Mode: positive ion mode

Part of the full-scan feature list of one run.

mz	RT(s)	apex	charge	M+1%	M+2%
130.970	255	3.9e1	-	-	-
361.151	255	2.4e1	-	-	-
332.113	255	3.7e1	-	-	-
141.957	256	2.1e1	-	-	-
581.149	257	2.8e1	-	-	-
1212.311	257	6.8e1	-	-	-
594.158	257	3.8e1	-	-	-
594.377	257	2.5e1	-	-	-
1244.235	258	6.0e1	1	78	-
1060.506	258	4.8e1	-	-	-
529.049	258	3.3e1	-	-	-
533.165	258	2.3e1	-	-	-
536.231	258	7.8e1	-	-	-
633.125	258	4.4e1	1	48	-
636.240	258	3.4e1	-	-	-
130.967	259	4.2e1	-	-	-
577.150	259	3.6e1	-	-	-
918.398	259	1.7e1	-	-	-
612.163	260	2.9e1	-	-	-
113.965	261	4.6e1	-	-	-
535.146	261	3.0e1	-	-	-
186.958	262	2.0e1	-	-	-
197.082	263	5.5e1	-	-	-
449.111	263	2.4e1	-	-	-
518.220	263	6.7e1	-	-	-
755.189	263	6.6e1	-	-	-
536.223	263	5.7e1	-	-	-
105.034	263	4.2e1	-	-	-
147.047	263	2.9e1	-	-	-
810.119	264	7.5e1	-	-	-
202.092	264	3.3e1	-	-	-
1544.399	264	4.4e1	-	-	-
665.080	264	2.4e1	-	-	-
773.200	264	2.4e1	-	-	-
819.191	265	7.2e1	1	58	-
520.334	265	2.5e1	-	-	-
316.229	265	2.2e1	-	-	-
1573.422	265	6.9e1	-	-	-
841.131	265	5.2e1	1	46	-
1434.345	265	4.2e1	-	-	-
1413.393	265	3.8e1	-	-	-
801.190	266	6.3e1	1	59	-
785.197	266	5.5e1	-	-	-
1465.292	266	4.8e1	-	-	-
373.242	266	3.5e1	-	-	-
791.861	266	2.4e1	-	-	-
559.056	266	3.1e1	-	-	-
545.196	266	2.6e1	-	-	-
518.212	267	3.2e1	-	-	-
804.092	267	2.4e1	3	103	-
177.059	267	1.8e1	-	-	-
737.401	269	4.1e1	-	-	-
737.079	269	5.5e1	-	-	-
736.733	269	3.4e1	-	-	-
496.219	270	4.2e1	-	-	-
737.414	270	3.3e1	-	-	-
536.224	270	7.1e1	-	-	-
515.236	271	2.9e1	-	-	-
612.168	271	1.9e1	-	-	-
716.146	271	1.9e1	-	-	-
715.131	272	5.0e1	-	-	-
682.139	272	4.4e1	-	-	-
705.132	272	2.4e1	-	-	-
565.153	272	5.9e1	-	-	-
115.964	272	1.6e1	-	-	-
141.961	273	3.6e1	-	-	-
147.048	273	2.9e1	-	-	-
480.215	274	1.7e1	-	-	-
423.126	275	6.4e1	1	22	-
771.708	275	1.8e1	-	-	-
772.362	275	1.6e1	-	-	-
609.190	275	8.0e1	-	-	-
496.218	275	4.5e1	-	-	-
759.202	275	3.3e1	-	-	-
610.183	275	2.7e1	-	-	-
235.180	275	1.7e1	-	-	-
113.965	276	5.1e1	-	-	-
462.258	276	3.0e1	-	-	-
461.767	277	5.3e1	-	-	-
342.222	277	2.6e1	-	-	-
130.968	277	4.6e1	-	-	-
581.149	278	5.9e1	-	-	-
163.133	278	3.7e1	-	-	-
607.177	278	1.8e1	-	-	-
356.228	278	3.5e1	-	-	-
481.234	278	3.0e1	-	-	-
107.070	278	1.7e1	-	-	-
559.170	279	5.7e1	-	-	-
128.953	279	3.6e1	-	-	-
554.222	279	2.8e1	-	-	-
578.155	279	2.0e1	-	-	-
577.160	280	6.1e1	-	-	-
137.061	280	4.9e1	-	-	-
186.959	280	2.5e1	-	-	-
609.180	280	7.0e1	-	-	-
303.052	281	3.2e1	-	-	-
779.186	281	1.8e1	-	-	-
545.198	281	6.7e1	-	-	-
423.128	281	3.0e1	-	-	-
540.249	282	6.2e1	1	15	-
